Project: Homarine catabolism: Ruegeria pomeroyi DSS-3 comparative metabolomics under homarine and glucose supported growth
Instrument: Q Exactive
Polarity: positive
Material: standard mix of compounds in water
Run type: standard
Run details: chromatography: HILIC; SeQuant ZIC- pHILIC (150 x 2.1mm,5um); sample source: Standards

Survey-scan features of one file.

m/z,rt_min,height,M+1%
267.0022,3.98,1.9e4,-
340.2677,3.98,1.8e4,-
116.0709,3.99,4.5e4,-
498.0484,3.99,3.5e4,-
113.0349,4.01,5.9e4,-
282.0053,4.01,2.0e4,-
342.2023,4.03,3.5e4,-
166.0499,4.03,2.8e4,-
256.1656,4.04,5.6e4,-
98.9846,4.04,5.2e4,-
434.9203,4.04,2.3e4,-
213.0935,4.04,2.0e4,-
123.1170,4.04,1.9e4,-
312.2289,4.04,1.9e4,-
227.1172,4.06,1.3e5,15
284.1967,4.06,1.1e5,17
195.0879,4.06,3.2e4,-
280.9526,4.06,2.3e4,-
306.1810,4.06,2.0e4,-
257.1512,4.06,2.0e4,-
240.1423,4.08,9.9e4,-
238.0412,4.08,3.5e4,-
303.1085,4.08,3.1e4,-
311.2329,4.08,2.8e4,-
154.0863,4.08,2.6e4,-
76.0400,4.09,1.1e5,-
260.0233,4.09,9.0e4,-
150.1125,4.09,4.4e4,-
418.9460,4.09,4.0e4,-
340.3482,4.09,2.2e4,-
277.0498,4.09,2.1e4,-
255.0678,4.11,1.3e5,-
264.9787,4.11,9.5e4,-
128.0378,4.11,8.8e4,-
196.0015,4.11,8.2e4,-
250.9879,4.11,6.6e4,-
191.1107,4.11,6.3e4,-
245.1132,4.11,5.7e4,-
313.1756,4.11,5.4e4,-
145.0641,4.11,5.3e4,-
272.0944,4.11,5.0e4,-
174.0196,4.11,2.2e4,-
262.1438,4.11,2.0e4,-
371.3632,4.11,1.8e4,-
302.9345,4.12,6.2e4,-
193.1336,4.12,3.8e4,-
475.2973,4.12,3.3e4,-
550.9318,4.12,2.1e4,-
117.1138,4.12,1.9e4,-
310.0364,4.12,1.9e4,-
242.9968,4.14,3.0e4,-
114.0553,4.14,2.9e4,-
97.0653,4.14,2.1e4,-
257.1165,4.16,4.9e4,-
281.1495,4.17,9.9e4,21
315.3006,4.17,5.3e4,-
176.0352,4.17,4.5e4,-
118.1229,4.19,8.0e4,-
520.3550,4.19,3.2e4,-
199.1113,4.19,3.1e4,-
368.0417,4.21,2.8e4,-
578.3603,4.21,2.0e4,-
146.0812,4.24,3.3e4,-
315.1583,4.26,3.3e4,-
144.1747,4.26,2.7e4,-
142.0975,4.29,2.0e4,-
166.1227,4.30,1.8e4,-
286.0330,4.32,1.9e4,-
343.9821,4.34,4.7e4,-
359.9559,4.34,2.3e4,-
278.2024,4.35,1.9e4,-
133.0635,4.37,2.5e4,-
186.2216,4.37,1.9e4,-
176.0295,4.41,6.7e4,-
316.1882,4.41,3.5e4,-
424.3631,4.41,1.9e4,-
128.9536,4.43,4.9e4,-
176.1394,4.45,2.0e4,-
365.0366,4.45,1.8e4,-
397.2695,4.46,1.8e4,-
144.9275,4.46,1.8e4,-
227.2005,4.46,1.8e4,-
350.3262,4.46,1.8e4,-
154.1226,4.48,2.3e4,-
240.1706,4.49,1.8e4,-
288.2532,4.49,1.8e4,-
202.2167,4.49,1.8e4,-
398.3741,4.51,2.1e4,-
681.4829,4.51,2.0e4,-
131.1625,4.51,1.9e4,-
396.0478,4.53,2.6e4,-
156.0768,4.53,2.5e4,-
89.0715,4.53,2.4e4,-
189.1387,4.53,2.1e4,-
220.1697,4.53,1.8e4,-
111.0669,4.54,2.3e4,-
398.0871,4.56,3.1e4,-
152.0818,4.56,2.2e4,-
102.0554,4.56,2.1e4,-
153.0910,4.56,2.0e4,-
